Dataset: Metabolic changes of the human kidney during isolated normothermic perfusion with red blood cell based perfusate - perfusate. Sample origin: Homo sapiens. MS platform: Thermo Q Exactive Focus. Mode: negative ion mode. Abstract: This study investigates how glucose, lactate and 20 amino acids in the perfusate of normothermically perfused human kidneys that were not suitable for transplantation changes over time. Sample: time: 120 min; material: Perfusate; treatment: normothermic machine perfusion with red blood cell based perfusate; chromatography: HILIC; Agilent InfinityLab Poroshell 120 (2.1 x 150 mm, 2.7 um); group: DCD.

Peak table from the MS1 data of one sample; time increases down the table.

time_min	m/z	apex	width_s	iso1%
0.31	139.932	2.6e5	2	-
0.31	397.108	2.5e5	1	-
0.31	197.061	2.4e5	2	-
0.31	289.087	2.2e5	1	-
0.31	113.926	2.1e5	2	-
0.31	381.113	1.8e5	1	-
0.31	227.071	1.6e5	1	-
0.31	243.066	1.4e5	1	-
0.31	337.905	1.3e5	1	-
0.31	348.898	1.1e5	1	-
0.31	415.696	9.9e4	2	-
0.31	199.076	8.2e4	1	-
0.31	107.426	7.5e4	2	-
0.31	183.005	7.4e4	1	-
0.31	150.056	7.2e4	2	-
0.31	228.067	7.2e4	1	-
0.31	177.056	7.2e4	1	-
0.31	181.014	6.3e4	2	-
0.31	201.055	6.2e4	1	-
0.31	164.072	6.1e4	1	-
0.31	585.853	5.7e4	3	-
0.31	460.669	5.7e4	2	-
0.31	100.933	5.5e4	2	-
0.31	179.035	5.4e4	2	-
0.31	165.055	5.3e4	3	-
0.31	440.685	5.0e4	3	-
0.31	442.700	3.8e4	2	-
0.31	383.706	3.4e4	2	-
0.31	122.023	3.2e4	5	-
0.32	338.760	2.7e5	5	-
0.32	159.894	2.7e5	3	-
0.32	503.940	2.6e5	3	-
0.32	249.970	2.5e5	2	-
0.32	156.895	2.5e5	2	-
0.32	123.902	2.5e5	6	-
0.32	260.861	2.2e5	2	-
0.32	319.776	2.0e5	2	-
0.32	438.686	1.9e5	3	-
0.32	699.475	1.8e5	2	-
0.32	238.836	1.8e5	5	-
0.32	105.989	1.8e5	3	-
0.32	204.904	1.8e5	2	-
0.32	599.552	1.7e5	2	-
0.32	213.851	1.6e5	2	-
0.32	164.895	1.5e5	3	-
0.32	497.632	1.5e5	2	44
0.32	661.611	1.4e5	1	-
0.32	616.554	1.4e5	2	-
0.32	700.476	1.4e5	2	65
0.32	600.552	1.3e5	2	54
0.32	334.745	1.3e5	3	-
0.32	141.924	1.3e5	2	-
0.32	617.554	1.3e5	2	45
0.32	202.903	1.2e5	2	-
0.32	261.839	1.2e5	2	-
0.32	156.944	1.2e5	5	-
0.32	200.851	1.2e5	3	-
0.32	258.864	1.1e5	6	-
0.32	238.913	1.1e5	7	-
0.32	125.900	1.0e5	4	-
0.32	300.776	1.0e5	2	-
0.32	439.686	9.9e4	3	-
0.32	203.904	9.6e4	2	-
0.32	300.979	9.5e4	2	-
0.32	149.061	9.4e4	2	-
0.32	538.611	9.2e4	3	52
0.32	100.926	9.2e4	2	-
0.32	259.864	8.9e4	2	-
0.32	175.124	8.7e4	72	-
0.32	262.818	8.1e4	1	-
0.32	315.254	8.0e4	3	-
0.32	264.968	7.8e4	2	-
0.32	312.790	7.7e4	3	-
0.32	206.906	7.5e4	2	-
0.32	257.846	7.4e4	6	-
0.32	697.480	7.3e4	2	-
0.32	197.856	7.2e4	2	-
0.32	238.815	7.0e4	3	-
0.32	147.946	6.9e4	7	-
0.32	235.120	6.7e4	73	-
0.32	301.831	6.5e4	8	-
0.32	698.481	6.5e4	2	-
0.32	412.715	6.5e4	2	-
0.32	200.904	6.1e4	2	-
0.32	260.818	6.1e4	2	-
0.32	362.743	6.0e4	2	-
0.32	200.858	5.6e4	3	-
0.32	155.046	5.6e4	5	-
0.32	259.819	5.4e4	2	-
0.32	359.744	5.4e4	2	-
0.32	215.138	5.1e4	71	-
0.32	297.781	4.9e4	2	-
0.32	131.916	4.8e4	1	-
0.32	126.056	4.8e4	1	-
0.32	112.040	4.8e4	4	-
0.32	109.422	4.7e4	3	-
0.32	287.994	4.6e4	2	-
0.32	333.131	4.5e4	41	-
0.32	147.005	4.5e4	3	-
0.32	346.992	4.5e4	2	-
0.32	799.398	4.4e4	2	-
0.32	186.925	4.4e4	2	-
0.32	145.051	4.2e4	30	-
0.32	256.820	4.2e4	1	-
0.32	239.836	4.0e4	3	-
0.32	149.944	3.7e4	6	-
0.32	336.766	3.7e4	4	-
0.32	639.536	3.6e4	2	-
0.32	255.066	3.4e4	2	-
0.32	297.243	3.3e4	3	-
0.32	140.932	3.3e4	1	-
0.32	462.669	3.1e4	2	-
0.33	161.108	1.2e5	72	-
0.33	198.931	8.6e4	3	-
0.33	138.890	8.6e4	6	-
0.33	436.692	4.3e4	3	-
0.33	233.826	4.1e4	4	-
0.33	360.743	3.6e4	3	-
0.33	279.196	3.6e4	4	-
0.33	97.931	3.5e4	2	-
0.33	127.897	3.4e4	5	-
0.33	239.059	3.3e4	6	-
0.33	219.175	2.8e5	12	18
0.33	237.817	2.5e5	4	-
0.33	189.140	1.2e5	80	-
0.33	183.097	8.4e4	70	-
0.33	138.910	7.5e4	8	-
0.33	187.051	5.4e4	17	-
0.33	209.129	5.2e4	17	-
0.33	520.678	3.5e4	4	-
0.33	183.856	3.2e4	3	-
0.33	94.005	3.2e4	6	-
0.34	81.046	1.5e5	60	-
0.34	395.756	1.4e5	5	-
0.34	339.761	1.1e5	5	-
0.34	96.986	8.6e4	2	-
0.34	392.762	4.9e4	4	-
0.34	335.745	4.5e4	3	-
0.34	224.104	3.0e4	69	-
0.35	142.925	3.3e4	8	-
0.35	340.759	3.1e4	4	-
0.36	96.986	6.8e4	2	-
0.36	396.754	4.9e4	5	-
0.37	184.934	3.5e4	12	-
0.37	292.836	1.6e5	10	-
0.37	161.935	1.3e5	11	15
0.37	156.921	1.2e5	12	-
0.37	416.815	7.8e4	6	34
0.37	334.797	4.0e4	16	-
0.38	183.934	2.8e5	14	-
0.40	160.954	9.1e4	72	-
0.40	221.874	6.5e4	14	-
0.40	112.001	4.2e4	10	-
0.40	200.911	3.1e4	12	-
0.41	201.906	2.1e5	13	-
0.41	96.986	7.3e4	3	-
0.41	162.931	4.1e4	12	-
0.41	315.893	3.6e4	19	-
0.43	87.045	2.1e5	52	-
0.43	76.970	6.3e4	74	-
0.44	394.867	7.4e4	19	-
0.45	152.035	2.0e5	28	-
0.45	125.900	4.2e4	6	-
0.45	142.996	3.4e4	67	-
0.46	316.890	1.5e5	19	22
0.46	340.795	6.1e4	23	-
0.46	151.043	4.6e4	44	-
0.46	337.796	3.9e4	19	-
0.46	223.872	3.8e4	16	-
0.47	194.856	6.3e4	42	-
0.47	196.853	5.5e4	48	-
0.47	180.078	5.1e4	71	-
0.47	174.887	4.5e4	16	-
0.47	338.795	4.2e4	17	-
0.47	264.944	3.1e4	19	-
0.49	172.958	2.5e5	89	-
0.49	156.012	4.0e4	69	-
0.49	159.075	7.8e4	74	-
0.50	96.977	5.3e4	70	-
0.50	157.006	4.7e4	70	-
0.53	95.980	8.4e4	70	-
0.54	125.900	3.7e4	7	-
0.54	240.871	6.1e4	36	-
0.55	96.986	8.1e4	27	-
0.56	163.008	3.3e4	44	-
0.56	237.871	4.6e4	27	-
0.56	196.910	3.3e4	42	-
0.57	83.033	1.0e5	72	-
0.57	143.916	5.4e4	45	-
0.58	238.870	4.5e4	41	-
0.58	192.911	1.4e5	65	-
0.58	234.872	4.0e4	41	-
0.59	98.967	4.6e4	67	-
0.61	118.005	4.1e4	42	-
0.61	100.986	5.6e4	65	-
0.63	160.061	3.1e4	68	-
0.64	196.903	1.0e5	64	-
0.71	272.883	5.0e4	38	-
0.75	371.055	3.7e4	49	-
0.79	192.078	4.3e4	69	-
